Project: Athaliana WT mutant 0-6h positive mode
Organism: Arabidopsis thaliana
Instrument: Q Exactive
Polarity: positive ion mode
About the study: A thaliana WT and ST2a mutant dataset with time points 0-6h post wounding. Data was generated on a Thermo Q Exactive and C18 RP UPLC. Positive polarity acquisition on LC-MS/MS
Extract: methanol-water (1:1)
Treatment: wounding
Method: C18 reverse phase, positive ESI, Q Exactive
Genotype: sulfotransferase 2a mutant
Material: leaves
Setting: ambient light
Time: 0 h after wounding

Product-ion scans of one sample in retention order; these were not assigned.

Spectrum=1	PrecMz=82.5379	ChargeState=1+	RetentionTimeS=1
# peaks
71.0297 : 100
62.0245 : 20
80.0349 : 5
56.0502 : 4

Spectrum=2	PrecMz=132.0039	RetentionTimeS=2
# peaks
122.0194 : 100
99.0037 : 73
61.0113 : 40
97.0080 : 35
78.9976 : 16
60.9871 : 9
72.9378 : 7
68.0501 : 7
90.9037 : 6
80.9933 : 5
86.0971 : 5
105.0450 : 5
56.9655 : 4

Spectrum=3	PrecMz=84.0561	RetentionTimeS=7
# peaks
84.0561 : 100
56.0502 : 11
67.0297 : 1

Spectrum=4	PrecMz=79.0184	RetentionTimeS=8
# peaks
56.9655 : 100
67.5105 : 28
58.5053 : 11
79.0218 : 4

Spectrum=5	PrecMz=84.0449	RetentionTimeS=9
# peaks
84.0450 : 100
56.0501 : 22
67.0297 : 1

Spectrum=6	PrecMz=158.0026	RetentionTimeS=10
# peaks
97.0080 : 100
125.0027 : 84
111.9686 : 44
78.9976 : 29
106.9922 : 29
70.9424 : 24
54.9475 : 19
129.9790 : 16
88.9528 : 8
74.0243 : 5
67.0548 : 4
60.9871 : 4

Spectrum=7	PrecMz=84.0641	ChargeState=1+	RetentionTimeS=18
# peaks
56.0501 : 100
67.0297 : 6

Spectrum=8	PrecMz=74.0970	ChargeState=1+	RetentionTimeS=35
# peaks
74.0970 : 100
56.0501 : 31
57.0341 : 9
57.0705 : 3

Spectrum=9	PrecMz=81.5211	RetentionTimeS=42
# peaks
56.9654 : 100
79.0548 : 25
56.0143 : 5

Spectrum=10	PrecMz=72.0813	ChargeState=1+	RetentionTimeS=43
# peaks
72.0814 : 100
55.0549 : 36
57.0580 : 14
55.0185 : 5

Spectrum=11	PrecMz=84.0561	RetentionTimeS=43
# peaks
84.0562 : 100
56.0501 : 10

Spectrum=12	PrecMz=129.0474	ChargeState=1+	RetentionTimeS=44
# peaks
93.0371 : 100
75.0266 : 49
71.9299 : 11
84.9602 : 10
107.9506 : 8
97.0079 : 7
72.9377 : 6
56.9655 : 6
125.9612 : 6
89.9404 : 5

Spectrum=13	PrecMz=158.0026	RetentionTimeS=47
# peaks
97.0080 : 100
125.0027 : 81
111.9686 : 42
78.9976 : 31
106.9922 : 27
54.9476 : 21
70.9424 : 20
129.9790 : 16
88.9528 : 11
74.0243 : 5
67.0548 : 5
60.9871 : 5
112.0758 : 5

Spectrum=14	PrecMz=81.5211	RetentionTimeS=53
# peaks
56.9654 : 100
67.5105 : 35
79.0547 : 18
58.5052 : 11
58.4266 : 7
60.5891 : 6
59.0979 : 6
53.3954 : 6
53.7714 : 6
58.8482 : 6
55.7556 : 6
56.6525 : 6
70.1523 : 6
50.5044 : 5

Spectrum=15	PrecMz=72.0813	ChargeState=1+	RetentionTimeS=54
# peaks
72.0814 : 100
55.0549 : 38
57.0579 : 14
55.0185 : 4

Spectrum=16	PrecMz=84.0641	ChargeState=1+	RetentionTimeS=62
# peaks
56.0501 : 100

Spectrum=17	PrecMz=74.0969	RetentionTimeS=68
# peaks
74.0970 : 100
56.0501 : 30
57.0341 : 9
57.0705 : 4

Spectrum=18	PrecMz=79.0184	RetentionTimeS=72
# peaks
56.9654 : 100
67.5105 : 28
58.5052 : 12
79.0217 : 5
63.9983 : 4

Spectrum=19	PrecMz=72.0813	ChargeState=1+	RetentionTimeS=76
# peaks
72.0814 : 100
55.0549 : 33
57.0579 : 10
55.0185 : 3

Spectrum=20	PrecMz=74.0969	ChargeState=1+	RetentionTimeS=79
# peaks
74.0970 : 100
56.0501 : 30
72.0814 : 11
57.0341 : 8
51.5597 : 7
51.0580 : 4
57.0705 : 4
58.0658 : 3
59.0692 : 2

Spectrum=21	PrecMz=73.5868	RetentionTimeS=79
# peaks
72.0814 : 100
51.0580 : 51
58.0658 : 28
56.0501 : 12
55.0549 : 11
70.0657 : 9

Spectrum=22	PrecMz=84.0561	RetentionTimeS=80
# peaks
84.0561 : 100
56.0501 : 13
55.0549 : 2
67.0548 : 1
72.0284 : 1

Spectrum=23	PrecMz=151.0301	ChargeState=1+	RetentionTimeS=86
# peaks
69.9836 : 100
129.0199 : 92
83.0151 : 75
87.9940 : 66
101.0255 : 56
111.0097 : 41
68.9827 : 36
86.9932 : 25
82.0143 : 20
128.0193 : 18
106.0043 : 18
100.0247 : 17
83.0175 : 12
110.0090 : 10

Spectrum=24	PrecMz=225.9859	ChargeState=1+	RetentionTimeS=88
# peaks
84.9602 : 100
220.9808 : 41
164.9912 : 33
136.9964 : 30
162.0073 : 29
192.9860 : 15
56.9654 : 14
102.9706 : 13
185.0406 : 12
118.0351 : 10
143.9967 : 10
202.9702 : 10
155.0069 : 10
118.9860 : 8

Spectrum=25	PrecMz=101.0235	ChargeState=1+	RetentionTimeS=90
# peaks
56.9654 : 100
79.0184 : 22
70.0132 : 19

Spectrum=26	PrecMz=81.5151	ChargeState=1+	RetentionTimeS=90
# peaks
56.9655 : 100
50.0750 : 4
58.9545 : 4
74.9229 : 4

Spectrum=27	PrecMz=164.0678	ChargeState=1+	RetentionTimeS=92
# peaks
118.0351 : 100
146.0297 : 84
100.0247 : 67
86.9562 : 48
136.0454 : 37
84.9602 : 30
86.9644 : 30
128.0193 : 14
82.0142 : 8
56.9654 : 8
104.9666 : 8
105.0036 : 7
86.9931 : 7
102.9706 : 5

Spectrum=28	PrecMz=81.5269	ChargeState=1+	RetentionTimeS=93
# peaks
56.9654 : 100
58.5052 : 21
67.5106 : 17
63.7119 : 5
67.9017 : 5
61.6356 : 4
68.6970 : 4

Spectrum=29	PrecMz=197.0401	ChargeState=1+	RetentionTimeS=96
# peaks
128.0194 : 100
100.0247 : 34
86.9932 : 31
68.9828 : 31
110.0089 : 23
82.0143 : 22
105.0036 : 15
146.0297 : 9
118.0351 : 5

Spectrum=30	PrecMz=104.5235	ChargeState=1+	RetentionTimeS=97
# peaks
86.9932 : 100
68.9828 : 58
56.9654 : 41
84.9602 : 28
79.0184 : 10
60.9583 : 8

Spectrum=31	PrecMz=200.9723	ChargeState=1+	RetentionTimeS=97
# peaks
84.9602 : 100
134.9989 : 32
162.9937 : 32
56.9654 : 23
190.9886 : 20
116.9885 : 13
102.9706 : 9
200.9729 : 8
183.0076 : 8
131.9969 : 8
113.9865 : 8
153.0094 : 8
98.9781 : 7
144.9832 : 7

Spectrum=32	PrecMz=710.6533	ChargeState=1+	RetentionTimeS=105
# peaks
206.8856 : 100
122.9246 : 88
290.8468 : 19

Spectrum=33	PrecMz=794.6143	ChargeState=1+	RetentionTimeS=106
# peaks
206.8858 : 100
122.9247 : 80
290.8470 : 34
222.9880 : 5

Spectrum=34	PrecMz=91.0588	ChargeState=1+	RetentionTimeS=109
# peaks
56.9655 : 100
91.0587 : 43
73.0847 : 24
68.0123 : 7
65.0392 : 6

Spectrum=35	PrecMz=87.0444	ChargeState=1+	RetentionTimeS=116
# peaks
87.0446 : 100
69.0342 : 23
70.0375 : 13
80.9600 : 4
72.0033 : 3

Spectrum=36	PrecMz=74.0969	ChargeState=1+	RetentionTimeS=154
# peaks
74.0970 : 100
56.0501 : 90
57.0341 : 23
60.4878 : 6
54.0417 : 6
64.3441 : 6
66.0059 : 6
56.5892 : 6
53.4740 : 5

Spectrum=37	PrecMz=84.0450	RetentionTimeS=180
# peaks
84.0450 : 100
56.0502 : 22
67.0296 : 1

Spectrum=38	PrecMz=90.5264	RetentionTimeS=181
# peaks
56.9655 : 100
79.0185 : 14
72.9377 : 5

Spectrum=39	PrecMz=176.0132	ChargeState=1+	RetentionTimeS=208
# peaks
125.0027 : 100
97.0080 : 87
106.9923 : 42
78.9976 : 38
158.0028 : 22
176.0135 : 13
60.9870 : 7
130.0169 : 6
63.0027 : 4

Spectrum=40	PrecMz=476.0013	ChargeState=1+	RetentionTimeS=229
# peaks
278.0366 : 100
98.9757 : 92
56.9654 : 91
260.0260 : 62
202.0207 : 55
116.9861 : 35
185.9894 : 28
244.0313 : 19
220.0312 : 16
88.9373 : 15
97.9679 : 14
396.0555 : 13
234.0018 : 13
118.9476 : 12

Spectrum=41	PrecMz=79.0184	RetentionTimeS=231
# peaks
56.9655 : 100
67.5105 : 35
58.5053 : 11
79.0218 : 10
63.9984 : 9
79.0184 : 4

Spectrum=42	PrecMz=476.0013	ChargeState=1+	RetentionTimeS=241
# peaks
98.9757 : 100
278.0365 : 96
56.9654 : 78
260.0259 : 65
202.0206 : 51
396.0544 : 44
234.0016 : 41
185.9894 : 24
116.9860 : 23
244.0311 : 22
97.9679 : 14
252.0032 : 14
220.0311 : 13
88.9372 : 12

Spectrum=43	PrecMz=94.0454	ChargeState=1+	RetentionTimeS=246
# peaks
71.0297 : 100
62.0244 : 19
80.0349 : 5

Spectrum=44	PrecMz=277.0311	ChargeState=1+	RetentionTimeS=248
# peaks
131.0190 : 100
259.0295 : 66
86.0969 : 24
177.0242 : 24
213.0241 : 21
149.0294 : 20
113.0086 : 19
241.0189 : 15
56.9654 : 11
174.9913 : 9
132.1019 : 9
193.0018 : 9
231.0346 : 8
133.0346 : 8

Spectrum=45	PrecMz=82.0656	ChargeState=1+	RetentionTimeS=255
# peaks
53.0028 : 100
71.0297 : 73
62.0244 : 16
82.0657 : 15
67.9899 : 13
53.9981 : 13
55.0549 : 8
78.0092 : 4

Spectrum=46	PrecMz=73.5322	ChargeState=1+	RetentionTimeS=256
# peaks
56.0502 : 100
55.0549 : 85
56.0582 : 73
58.4215 : 25
68.9950 : 25
60.3817 : 23
61.2605 : 22
56.6868 : 21
71.2415 : 20

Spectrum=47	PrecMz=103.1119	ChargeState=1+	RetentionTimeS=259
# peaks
60.0451 : 100
100.0247 : 43
61.0403 : 34
80.0349 : 27
71.0297 : 24
82.0143 : 20
61.0113 : 15
58.9614 : 13
53.0029 : 10
56.9655 : 9
54.0062 : 7
84.9602 : 5
80.0165 : 5

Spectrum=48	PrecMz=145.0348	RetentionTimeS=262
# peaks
122.0194 : 100
97.0080 : 31
93.0371 : 21
78.9976 : 15
60.9871 : 14
75.0266 : 14
121.9663 : 9
62.9297 : 8
84.9602 : 4

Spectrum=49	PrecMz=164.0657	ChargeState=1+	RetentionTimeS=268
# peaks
122.0194 : 100
97.0080 : 14
100.0247 : 11
146.0599 : 9
78.9976 : 9
60.9871 : 7
143.0189 : 5
119.0191 : 5
118.0350 : 5
155.0188 : 5
99.0037 : 4

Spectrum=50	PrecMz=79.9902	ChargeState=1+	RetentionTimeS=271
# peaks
53.0029 : 100
67.9899 : 24
53.9981 : 17
73.2996 : 7
57.9398 : 7
63.4969 : 6
52.1486 : 5
54.0107 : 5
76.2586 : 5
61.7571 : 5

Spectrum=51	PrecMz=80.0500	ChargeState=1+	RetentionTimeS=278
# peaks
80.0500 : 100
53.0029 : 45
67.9900 : 14
53.9981 : 9
51.9355 : 4

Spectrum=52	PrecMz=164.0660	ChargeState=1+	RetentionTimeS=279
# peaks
122.0194 : 100
100.0247 : 17
97.0080 : 15
146.0600 : 12
155.0188 : 10
78.9976 : 9
143.0189 : 9
118.0351 : 8
119.0191 : 8
60.9871 : 6
101.0087 : 6
161.0293 : 5

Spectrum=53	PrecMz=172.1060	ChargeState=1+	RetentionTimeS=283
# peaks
126.1010 : 100
109.0746 : 21
98.9757 : 15
158.9964 : 6

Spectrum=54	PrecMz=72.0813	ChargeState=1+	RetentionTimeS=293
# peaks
72.0813 : 100
55.0549 : 50
57.0580 : 19

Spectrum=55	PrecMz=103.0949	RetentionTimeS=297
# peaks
100.0247 : 100
60.0450 : 78
80.0349 : 53
82.0143 : 36
71.0296 : 27
61.0402 : 23
58.9614 : 7
56.9654 : 5
101.0256 : 4

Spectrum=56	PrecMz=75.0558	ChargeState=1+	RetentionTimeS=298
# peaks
75.0559 : 100
58.0294 : 34
57.0454 : 23

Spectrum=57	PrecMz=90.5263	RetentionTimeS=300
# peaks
56.9654 : 100
67.5105 : 19
79.0184 : 12
58.5052 : 9

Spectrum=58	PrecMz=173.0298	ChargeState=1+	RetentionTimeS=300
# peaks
122.0194 : 100
150.0141 : 88
99.0036 : 51
132.0036 : 18
97.0079 : 13
78.9976 : 9
60.9871 : 7
90.9036 : 7
80.9931 : 7
104.0089 : 4

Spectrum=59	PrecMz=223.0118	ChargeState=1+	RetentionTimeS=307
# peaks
176.9804 : 100
146.0599 : 48
199.9964 : 41
194.9910 : 17
133.0522 : 14
190.0319 : 9
158.9698 : 8
174.9846 : 7
118.0653 : 6
171.0551 : 6
172.0629 : 5
189.0239 : 5
181.9856 : 4

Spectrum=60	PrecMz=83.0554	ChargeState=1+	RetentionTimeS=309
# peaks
56.0502 : 100
53.0030 : 63
61.9908 : 31
61.9788 : 24

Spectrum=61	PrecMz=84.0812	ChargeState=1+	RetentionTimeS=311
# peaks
56.0502 : 100
84.0813 : 44

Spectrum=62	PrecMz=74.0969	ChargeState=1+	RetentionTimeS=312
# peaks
74.0970 : 100
56.0501 : 17
57.0342 : 6
57.0705 : 3

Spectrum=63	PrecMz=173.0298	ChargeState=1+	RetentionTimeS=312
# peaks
122.0194 : 100
150.0142 : 84
99.0036 : 48
132.0036 : 18
97.0080 : 12
80.9932 : 10
78.9976 : 8
60.9871 : 7
104.0089 : 6
90.9036 : 5

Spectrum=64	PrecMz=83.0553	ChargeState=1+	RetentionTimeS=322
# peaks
56.0501 : 100
53.0028 : 13
70.0993 : 11
73.9224 : 10

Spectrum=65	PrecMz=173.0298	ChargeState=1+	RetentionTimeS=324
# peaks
122.0194 : 100
150.0142 : 86
99.0037 : 47
132.0036 : 19
97.0080 : 11
80.9932 : 9
60.9871 : 9
78.9976 : 8
104.0090 : 5
90.9037 : 5

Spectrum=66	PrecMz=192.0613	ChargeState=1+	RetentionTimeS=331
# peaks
128.0194 : 100
100.0247 : 40
105.0036 : 32
86.9932 : 30
68.9828 : 17
146.0297 : 17
82.0143 : 15
118.0350 : 10
110.0089 : 9
123.9645 : 8
151.0354 : 8
169.0345 : 8

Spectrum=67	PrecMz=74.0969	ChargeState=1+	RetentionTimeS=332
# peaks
74.0970 : 100
56.0502 : 16
57.0341 : 6
57.0705 : 3

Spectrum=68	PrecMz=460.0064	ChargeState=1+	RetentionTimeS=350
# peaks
98.9758 : 100
116.9861 : 50
332.9616 : 27
56.9654 : 20
262.0417 : 18
158.9964 : 17
134.9964 : 11
177.0068 : 10
228.0362 : 8
244.0313 : 6

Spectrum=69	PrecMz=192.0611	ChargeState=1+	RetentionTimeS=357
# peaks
128.0194 : 100
100.0247 : 47
105.0035 : 30
86.9932 : 29
146.0600 : 24
68.9828 : 21
146.0297 : 17
82.0143 : 16
110.0089 : 11
118.0351 : 10
169.0345 : 9
151.0353 : 7
123.9644 : 5
128.0497 : 5

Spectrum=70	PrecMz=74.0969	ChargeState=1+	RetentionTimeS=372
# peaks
74.0970 : 100
56.0501 : 15
57.0342 : 5
57.0705 : 4
56.0583 : 2

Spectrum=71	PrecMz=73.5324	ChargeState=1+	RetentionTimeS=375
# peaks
55.0549 : 100
56.0582 : 24
56.0501 : 16
57.0341 : 9
51.0347 : 5
60.4846 : 5
61.8512 : 5
61.7382 : 5
62.8176 : 5
55.7012 : 5
54.7028 : 5
67.0313 : 5
62.7940 : 4

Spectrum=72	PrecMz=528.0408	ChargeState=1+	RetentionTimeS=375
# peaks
130.0653 : 100
98.9758 : 45
342.9727 : 25
116.9862 : 20
56.9654 : 15
332.9618 : 9
97.9376 : 6
134.9964 : 6
289.0492 : 5
177.0069 : 5
231.0442 : 4
305.0265 : 4
316.9848 : 4
158.9967 : 4

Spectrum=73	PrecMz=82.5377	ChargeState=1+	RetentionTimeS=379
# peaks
71.0296 : 100
56.0502 : 65
62.0245 : 26
59.9555 : 19

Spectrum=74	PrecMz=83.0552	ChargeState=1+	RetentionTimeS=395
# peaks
56.0501 : 100
67.0296 : 10
59.0685 : 7
76.9595 : 6

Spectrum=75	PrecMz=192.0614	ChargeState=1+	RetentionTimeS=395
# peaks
128.0194 : 100
100.0247 : 44
86.9932 : 38
105.0036 : 33
68.9828 : 20
82.0143 : 17
146.0297 : 15
118.0350 : 12
110.0089 : 11
169.0346 : 10
151.0354 : 9
123.9646 : 8
68.9527 : 6

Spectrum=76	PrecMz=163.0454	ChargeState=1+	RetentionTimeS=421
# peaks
140.0298 : 100
163.0457 : 34
56.9655 : 10
138.0341 : 10
99.0118 : 7
131.0057 : 6
122.0194 : 6
97.0080 : 4

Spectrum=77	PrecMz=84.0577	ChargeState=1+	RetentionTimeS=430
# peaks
84.0562 : 100
56.0501 : 14
67.0297 : 2

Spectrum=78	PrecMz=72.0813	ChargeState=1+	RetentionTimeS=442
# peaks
72.0814 : 100
55.0549 : 43
57.0580 : 16

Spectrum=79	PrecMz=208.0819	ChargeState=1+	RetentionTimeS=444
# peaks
84.9602 : 100
102.9706 : 14
143.9968 : 14
176.0422 : 12
92.0581 : 11
125.9864 : 8
120.0527 : 8
91.0547 : 7
148.0473 : 7
56.9654 : 6

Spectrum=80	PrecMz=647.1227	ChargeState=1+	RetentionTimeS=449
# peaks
351.0857 : 100
265.0491 : 13
262.0620 : 12
205.0646 : 11
308.0675 : 9
294.0518 : 9
248.0465 : 8
220.0517 : 8
340.0573 : 7
234.0674 : 7
192.0568 : 7
291.0648 : 7
237.0544 : 6
290.0569 : 6

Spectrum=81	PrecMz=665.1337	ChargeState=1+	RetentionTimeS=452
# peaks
369.0963 : 100
316.0936 : 40
337.0703 : 33
255.0647 : 29
221.0593 : 24
163.0387 : 24
220.0521 : 23
248.0464 : 23
249.0545 : 19
301.0702 : 19
309.0756 : 18
165.0698 : 17
265.0493 : 15
261.0387 : 15

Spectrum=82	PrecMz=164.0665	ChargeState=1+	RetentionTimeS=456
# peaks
100.0247 : 100
118.0351 : 46
82.0143 : 16
123.0404 : 12
141.0507 : 8
105.0371 : 8
136.0453 : 5
136.0757 : 5
140.0297 : 4

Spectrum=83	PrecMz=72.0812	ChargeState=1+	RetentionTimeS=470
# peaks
72.0814 : 100
55.0549 : 40
57.0580 : 15

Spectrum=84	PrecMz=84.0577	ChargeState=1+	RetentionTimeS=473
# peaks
84.0561 : 100
56.0501 : 12
67.0296 : 1
68.9455 : 1

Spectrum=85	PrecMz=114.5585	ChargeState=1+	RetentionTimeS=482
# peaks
71.0297 : 100
62.0244 : 27
80.0350 : 8
100.0247 : 6
67.0298 : 5
72.0813 : 4

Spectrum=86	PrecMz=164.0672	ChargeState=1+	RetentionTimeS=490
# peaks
100.0247 : 100
118.0351 : 46
82.0143 : 15
123.0405 : 14
141.0508 : 10
136.0455 : 5
140.0298 : 4

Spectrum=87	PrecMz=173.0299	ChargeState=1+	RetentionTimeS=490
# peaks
122.0194 : 100
150.0141 : 85
99.0036 : 44
132.0036 : 19
80.9932 : 11
97.0079 : 9
60.9871 : 9
78.9976 : 8
104.0090 : 7
173.0301 : 6
145.0351 : 5

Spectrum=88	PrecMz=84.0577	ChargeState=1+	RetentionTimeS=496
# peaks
84.0561 : 100
56.0501 : 15
67.0297 : 2
52.9540 : 1

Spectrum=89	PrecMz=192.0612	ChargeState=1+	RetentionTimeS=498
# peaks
128.0193 : 100
100.0247 : 42
105.0036 : 29
86.9932 : 29
68.9827 : 18
146.0296 : 17
82.0143 : 13
151.0351 : 12
118.0350 : 10
110.0089 : 8
56.9655 : 5
68.9526 : 4

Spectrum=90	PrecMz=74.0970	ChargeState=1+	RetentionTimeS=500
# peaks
74.0970 : 100
56.0501 : 12
57.0341 : 5
57.0705 : 3
70.9880 : 1
59.0585 : 1

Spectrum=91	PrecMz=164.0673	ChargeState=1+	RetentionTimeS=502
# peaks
100.0247 : 100
118.0351 : 42
82.0143 : 15
123.0405 : 14
141.0508 : 7
136.0455 : 5
105.0372 : 4
